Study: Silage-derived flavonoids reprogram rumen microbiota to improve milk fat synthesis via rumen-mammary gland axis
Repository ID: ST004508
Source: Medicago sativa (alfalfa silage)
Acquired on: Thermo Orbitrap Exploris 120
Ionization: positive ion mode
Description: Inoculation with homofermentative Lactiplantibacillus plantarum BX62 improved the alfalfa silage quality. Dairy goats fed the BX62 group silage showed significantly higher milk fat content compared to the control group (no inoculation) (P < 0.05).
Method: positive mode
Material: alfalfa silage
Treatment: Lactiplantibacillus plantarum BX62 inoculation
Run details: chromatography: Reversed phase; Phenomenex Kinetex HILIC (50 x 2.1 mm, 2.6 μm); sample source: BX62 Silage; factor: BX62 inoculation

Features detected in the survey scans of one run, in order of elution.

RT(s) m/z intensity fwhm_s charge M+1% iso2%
24 303.1105 3.5e6 2 - - -
24 392.1399 3.4e6 2 - - -
24 241.1028 3.2e6 2 - - -
24 193.9976 2.5e6 2 - - -
24 395.0946 2.2e6 3 - - -
24 366.1243 2.2e6 3 - - -
24 274.1052 2.1e6 3 - - -
24 271.5909 2.0e6 2 - - -
24 99.0420 1.8e6 2 - - -
24 396.1353 1.2e6 2 - - -
24 81.0333 9.0e6 2 - - -
24 319.1054 8.5e6 2 - - -
24 343.1711 7.0e6 2 - - -
24 394.1556 6.0e6 2 - - -
24 78.5288 5.8e6 2 - - -
24 244.1030 5.3e6 2 - - -
24 387.1438 4.6e6 2 - - -
24 295.0870 4.5e6 2 - - -
24 168.0419 4.2e6 3 - - -
24 370.1810 4.1e6 2 - - -
24 315.1402 3.9e6 2 - - -
24 269.1346 3.8e6 2 - - -
24 369.1240 3.8e6 2 - - -
24 87.5340 3.6e6 1 - - -
24 230.0870 3.5e6 2 - - -
24 149.0594 3.3e6 2 - - -
24 216.0715 3.2e6 2 - - -
24 246.0992 3.2e6 2 - - -
24 255.1190 2.9e6 3 - - -
24 438.1287 2.9e6 3 - - -
24 155.0549 2.8e6 2 - - -
24 384.1977 2.8e6 2 - - -
24 283.1507 2.7e6 3 - - -
24 422.1512 2.7e6 2 - - -
24 313.1522 2.2e6 2 - - -
24 320.1190 2.1e6 2 - - -
24 371.1660 2.1e6 2 - - -
24 411.1351 1.8e6 5 - - -
24 167.0519 1.8e6 2 - - -
24 487.1336 1.8e6 2 - - -
24 235.0665 1.7e6 3 - - -
24 146.5385 1.6e6 2 - - -
24 232.0843 1.5e6 2 - - -
24 410.1342 1.4e6 1 - - -
24 337.0976 1.4e6 3 - - -
25 98.9751 7.8e6 2 - - -
25 191.0225 7.2e6 3 - - -
25 214.0386 6.5e6 2 - - -
25 145.0989 5.1e6 3 - - -
25 256.1025 5.1e6 2 - - -
25 205.0557 5.0e6 2 - - -
25 91.0445 4.6e6 3 - - -
25 218.0870 4.6e6 2 - - -
25 240.1080 4.0e6 1 - - -
25 86.5175 3.9e6 2 - - -
25 232.1026 3.9e6 3 - - -
25 271.0963 3.7e6 1 - - -
25 285.1119 3.6e6 3 - - -
25 175.0370 3.1e6 2 - - -
25 400.0679 3.1e6 1 - - -
25 317.1551 3.1e6 1 - - -
25 219.0713 3.1e6 2 - - -
25 386.2139 3.0e6 2 - - -
25 276.1290 2.9e6 1 - - -
25 289.1871 2.9e6 3 - - -
25 256.0855 2.8e6 1 - - -
25 424.1668 2.6e6 1 - - -
25 82.0393 2.5e6 3 - - -
25 180.0993 2.4e6 2 - - -
25 336.0957 2.4e6 2 - - -
25 363.1439 2.3e6 1 - - -
25 290.1085 2.2e6 2 - - -
25 274.1138 2.2e6 2 - - -
25 228.0719 2.2e6 2 - - -
25 367.1082 2.2e6 3 - - -
25 215.0397 2.2e6 2 - - -
25 360.2235 2.0e6 3 - - -
25 156.0502 1.9e6 2 - - -
25 361.1280 1.9e6 1 - - -
25 415.1133 1.9e6 1 - - -
25 163.0439 1.8e6 2 - - -
25 258.1186 1.7e6 2 - - -
25 248.0979 1.7e6 1 - - -
25 107.0308 1.7e6 2 - - -
25 466.1599 1.7e6 2 - - -
25 234.5729 1.5e6 3 - - -
25 375.1438 1.4e6 2 - - -
25 216.0540 8.4e6 2 - - -
25 293.0542 8.2e6 3 - - -
25 246.0646 8.1e6 2 1 29 -
25 203.1500 7.6e6 18 - - -
25 146.1173 6.9e6 3 - - -
25 87.5253 6.3e6 2 - - -
25 244.0491 5.6e6 2 - - -
25 353.1293 4.6e6 2 - - -
25 99.0333 4.6e6 2 - - -
25 351.0688 4.6e6 3 - - -
25 189.0605 4.3e6 2 - - -
25 233.0501 4.2e6 3 - - -
25 322.1172 4.0e6 1 - - -
25 126.0662 3.9e6 5 - - -
25 158.9962 3.7e6 3 - - -
25 170.0123 3.6e6 2 - - -
25 159.0326 3.6e6 2 - - -
25 275.0526 3.4e6 4 - - -
25 174.1122 3.4e6 5 - - -
25 221.0331 3.4e6 2 - - -
25 263.0527 3.2e6 3 - - -
25 353.1831 3.1e6 1 - - -
25 232.0486 3.1e6 2 - - -
25 235.0477 3.0e6 5 - - -
25 273.1919 2.9e6 3 - - -
25 323.0643 2.9e6 2 - - -
25 303.2276 2.9e6 2 - - -
25 264.0747 2.9e6 2 - - -
25 191.0395 2.9e6 2 - - -
25 108.0386 2.8e6 2 - - -
25 307.0880 2.8e6 2 - - -
25 402.1909 2.8e6 2 - - -
25 440.1441 2.8e6 1 - - -
25 273.1116 2.7e6 1 - - -
25 146.0922 2.7e6 2 - - -
25 369.1065 2.5e6 1 - - -
25 383.0858 2.5e6 2 - - -
25 203.0315 2.4e6 4 - - -
25 175.5595 2.4e6 2 - - -
25 235.1023 2.4e6 1 - - -
25 251.0794 2.2e6 3 - - -
25 311.0653 2.1e6 2 - - -
25 112.0278 2.1e6 2 - - -
25 218.0332 2.0e6 2 - - -
25 95.5228 2.0e6 3 - - -
25 346.2444 1.9e6 2 - - -
25 357.1873 1.9e6 1 - - -
25 248.0801 1.9e6 3 - - -
25 306.0852 1.9e6 2 - - -
25 112.0504 1.7e6 1 - - -
25 356.2179 1.7e6 4 - - -
25 338.1113 1.6e6 4 - - -
25 262.0598 1.6e6 2 - - -
25 119.0393 1.6e6 2 - - -
25 292.1066 1.5e6 1 - - -
25 240.0379 1.3e6 3 - - -
25 219.1084 8.6e6 3 - - -
25 78.5201 7.1e6 2 - - -
25 205.0382 6.1e6 2 - - -
25 175.1075 5.9e6 3 - - -
25 320.1013 4.4e6 2 - - -
25 249.0817 3.8e6 2 - - -
25 219.0174 3.5e6 2 - - -
25 219.1338 3.4e6 3 - - -
25 377.1593 3.1e6 2 - - -
25 231.0265 3.0e6 5 - - -
25 304.1242 2.9e6 2 - - -
25 331.1715 2.8e6 2 - - -
25 454.1598 2.7e6 1 - - -
25 103.0226 2.4e6 1 - - -
25 231.0175 2.2e6 1 - - -
25 408.1714 2.1e6 2 - - -
25 279.0384 2.1e6 2 - - -
25 94.5149 2.1e6 2 - - -
25 188.0228 2.0e6 3 - - -
25 388.2288 2.0e6 1 - - -
25 177.0605 1.9e6 2 - - -
25 258.1445 1.9e6 3 - - -
25 323.1939 1.9e6 2 - - -
25 286.1506 1.6e6 5 - - -
25 321.0585 1.6e6 5 - - -
25 236.1488 1.5e6 6 - - -
25 283.0324 1.5e6 2 - - -
25 331.0424 1.3e6 3 - - -
26 269.1606 9.5e6 10 1 17 -
26 336.1327 6.2e6 2 - - -
26 418.2221 6.0e6 2 - - -
26 217.1287 5.2e6 3 - - -
26 255.0740 4.7e6 4 - - -
26 278.0908 4.5e6 2 - - -
26 194.0325 4.5e6 8 - - -
26 402.2451 4.3e6 2 - - -
26 170.0575 4.2e6 2 - - -
26 416.2066 3.8e6 2 - - -
26 249.0280 3.7e6 4 - - -
26 115.0864 3.3e6 11 - - -
26 495.2223 3.0e6 2 - - -
26 160.0966 2.7e6 7 - - -
26 377.1956 2.6e6 1 - - -
26 400.2296 2.6e6 4 - - -
26 290.1447 2.5e6 2 - - -
26 315.2279 2.5e6 3 - - -
26 208.0135 2.4e6 2 - - -
26 306.1223 2.3e6 2 - - -
26 202.0820 2.1e6 5 - - -
26 424.1492 1.7e6 2 - - -
26 479.2453 1.6e6 2 - - -
26 390.1912 1.6e6 2 - - -
26 183.1125 1.5e6 6 - - -
26 275.1237 1.4e6 4 - - -
26 320.1375 1.3e6 2 - - -
26 187.1075 1.3e6 5 - - -
26 301.1432 7.3e6 2 - - -
26 302.2154 5.6e6 3 - - -
26 391.1745 3.8e6 2 - - -
26 136.0756 3.8e6 4 - - -
26 166.0532 3.2e6 9 - - -
26 482.2175 2.3e6 2 - - -
26 170.0809 2.3e6 7 - - -
26 319.1537 1.9e6 2 - - -
26 375.1976 1.9e6 3 - - -
26 257.9928 1.8e6 4 - - -
26 350.1116 1.8e6 4 - - -
26 420.2015 1.7e6 2 - - -
26 326.1810 1.7e6 2 - - -
26 285.1650 1.4e6 2 - - -
26 306.1480 1.3e6 4 - - -
26 345.1868 5.6e6 2 1 27 -
26 306.0594 4.2e6 3 - - -
26 148.0424 4.2e6 6 - - -
26 241.1544 3.7e6 4 - - -
26 274.0597 3.3e6 3 - - -
26 361.1646 3.2e6 2 - - -
26 451.1961 3.2e6 2 - - -
26 255.1449 3.1e6 22 - - -
26 364.1278 2.4e6 4 - - -
26 466.2400 2.4e6 2 - - -
26 227.0792 2.4e6 4 - - -
26 435.2183 2.1e6 2 - - -
26 350.1478 1.8e6 2 - - -
26 230.1861 1.8e6 6 - - -
26 441.1489 1.8e6 3 - - -
26 263.1962 1.6e6 2 - - -
26 306.0318 1.5e6 2 - - -
26 236.1128 1.4e6 5 - - -
26 316.2334 1.3e6 2 - - -
26 326.0313 1.3e6 2 - - -
27 233.0331 8.6e6 3 - - -
27 137.0455 6.2e6 3 - - -
27 165.0544 6.0e6 3 - - -
27 405.1545 4.5e6 2 - - -
27 268.1040 4.4e6 3 - - -
27 268.1403 3.9e6 2 - - -
27 274.1299 3.5e6 2 - - -
27 338.0546 3.3e6 2 - - -
27 270.1336 3.0e6 7 - - -
27 389.1766 2.8e6 3 - - -
27 348.1503 2.8e6 3 - - -
27 346.0897 2.5e6 2 - - -
27 453.1726 2.3e6 2 - - -
27 272.1603 2.2e6 4 - - -
27 380.0965 2.1e6 2 - - -
27 208.0966 2.0e6 2 - - -
27 469.1494 2.0e6 2 - - -
27 380.1220 1.9e6 5 - - -
27 214.0474 1.7e6 3 - - -
27 214.1263 1.7e6 5 - - -
27 303.0858 1.6e6 4 - - -
27 235.1187 1.6e6 10 - - -
27 457.1262 1.4e6 3 - - -
27 391.1393 1.4e6 1 - - -
27 437.1263 1.4e6 1 - - -
27 434.1804 1.3e6 4 - - -
27 217.0554 9.4e6 4 - - -
27 264.1440 8.6e6 3 - - -
27 308.1342 8.2e6 3 1 18 -
27 406.1018 7.3e6 2 - - -
27 217.1544 7.1e6 3 - - -
27 135.1207 6.4e6 3 - - -
27 351.0592 5.0e6 10 - - -
27 247.0125 4.4e6 3 - - -
27 308.1004 4.4e6 3 - - -
27 482.1543 3.6e6 3 - - -
27 300.1551 3.3e6 3 - - -
27 282.1910 3.2e6 2 - - -
27 272.0440 3.1e6 3 - - -
27 203.1390 2.9e6 4 - - -
27 364.1630 2.8e6 3 - - -
27 361.0533 2.7e6 6 - - -
27 217.0017 2.5e6 2 - - -
27 387.1614 2.1e6 3 - - -
27 87.0933 2.0e6 3 - - -
27 89.1150 2.0e6 2 - - -
27 176.0915 1.7e6 2 - - -
27 285.0844 1.5e6 4 - - -
27 124.0390 1.4e6 5 - - -
27 418.2034 1.3e6 2 - - -
28 231.0347 7.4e6 4 1 13 -
28 281.1494 6.2e6 3 - - -
28 201.0242 4.2e6 3 - - -
28 302.1001 3.5e6 3 - - -
28 390.1243 3.2e6 2 - - -
28 466.1762 2.8e6 3 - - -
28 258.0820 2.1e6 3 - - -
28 362.1663 2.0e6 4 - - -
28 342.1409 2.0e6 2 - - -
28 93.0696 1.9e6 6 - - -
28 314.1232 1.9e6 3 - - -
28 246.1333 1.9e6 2 - - -
28 444.0583 1.8e6 2 - - -
28 248.1491 1.6e6 2 - - -
28 279.1341 1.5e6 2 - - -
28 428.0817 1.5e6 2 - - -
28 110.0712 1.4e6 10 - - -
28 289.0340 1.4e6 7 - - -
28 256.0663 1.3e6 4 - - -
28 316.1864 1.3e6 8 - - -
28 196.9435 1.3e6 2 - - -
28 194.9454 9.5e6 3 - - -
28 227.1024 7.7e6 3 - - -
28 267.1104 7.5e6 2 - - -
28 335.0823 7.2e6 4 - - -
28 314.1708 6.3e6 3 1 17 -
28 469.0862 3.4e6 3 - - -
28 189.0521 3.2e6 3 - - -
28 364.1860 3.1e6 2 - - -
28 393.0340 3.0e6 2 - - -
28 312.9634 2.7e6 2 - - -
28 322.1503 2.4e6 3 - - -
28 367.1974 2.1e6 3 - - -
28 284.1604 1.9e6 3 - - -
28 289.1756 1.6e6 2 - - -
28 291.0563 1.4e6 4 - - -
28 200.0403 1.3e6 9 - - -
28 330.1659 1.2e6 2 - - -
28 231.0711 6.9e6 9 1 17 17
28 342.1663 5.1e6 5 - - -
28 314.0635 4.4e6 2 - - -
28 233.1494 3.9e6 5 - - -
28 289.1399 3.7e6 4 - - -
28 325.0796 2.3e6 3 - - -
28 201.0605 2.2e6 9 - - -
28 113.0345 2.2e6 12 - - -
28 349.0983 1.9e6 3 - - -
28 362.1113 1.8e6 5 - - -
28 344.1813 1.7e6 3 - - -
28 453.1087 1.7e6 2 - - -
28 276.1077 1.6e6 2 - - -
28 330.2022 1.5e6 2 - - -
29 120.0654 8.5e6 12 - - -
29 231.1701 8.5e6 4 1 13 -
29 323.1271 2.4e6 10 - - -
29 74.0600 1.9e6 13 - - -
29 216.1360 1.2e6 2 - - -
29 102.0548 4.5e6 12 - - -
29 121.0704 2.4e6 6 - - -
29 291.0489 2.1e6 6 - - -
29 380.1573 1.6e6 4 - - -
29 343.2066 1.3e6 5 - - -
29 116.0732 2.2e6 2 - - -
29 144.1102 1.9e6 6 - - -
30 459.0897 3.7e6 3 - - -
30 118.5656 2.6e6 3 - - -
30 119.0393 1.7e6 4 - - -
30 76.0392 1.8e6 13 - - -
30 175.1438 1.7e6 16 - - -
30 189.1346 1.4e6 16 - - -
30 151.0754 1.3e6 4 - - -
30 164.0739 8.4e6 12 - - -
30 74.5305 5.8e6 7 - - -
30 115.0465 5.5e6 5 - - -
30 94.0448 5.4e6 5 - - -
30 98.0523 3.5e6 6 - - -
30 127.0283 2.5e6 9 - - -
30 98.0342 2.5e6 6 - - -
30 195.0612 2.0e6 7 - - -
30 71.0291 2.0e6 6 - - -
30 154.0346 1.7e6 5 - - -
30 85.0177 1.6e6 6 - - -
30 203.1129 1.3e6 8 - - -
30 98.0254 1.3e6 5 - - -
30 302.0910 1.2e6 2 - - -
31 158.0466 7.8e6 8 2 17 -
31 106.0411 7.3e6 6 - - -
31 97.9911 6.2e6 8 - - -
31 132.0965 5.5e6 3 - - -
31 74.0321 5.1e6 6 - - -
31 82.0221 4.8e6 8 - - -
31 184.0816 4.5e6 8 - - -
31 82.0136 4.1e6 6 - - -
31 450.2451 3.2e6 2 1 33 -
31 123.0402 3.2e6 4 - - -
31 83.5357 2.8e6 5 - - -
31 74.0334 2.7e6 6 - - -
31 142.0348 2.4e6 8 - - -
31 83.0372 2.4e6 6 - - -
31 115.5202 2.0e6 9 - - -
31 83.5169 1.7e6 8 - - -
31 307.1683 1.7e6 5 - - -
31 278.0896 1.4e6 5 - - -
31 107.0308 1.3e6 5 - - -
31 167.0519 1.3e6 7 - - -
31 172.0452 1.3e6 6 - - -
31 79.0178 7.9e6 8 - - -
31 230.0698 7.6e6 6 - - -
31 466.2223 5.7e6 3 1 24 -
31 165.0507 4.9e6 8 - - -
31 196.0369 4.2e6 6 - - -
31 126.5545 4.2e6 5 - - -
31 173.0656 3.5e6 6 - - -
31 170.0122 3.4e6 7 - - -
31 175.0274 3.2e6 7 - - -
31 85.5279 3.1e6 6 - - -
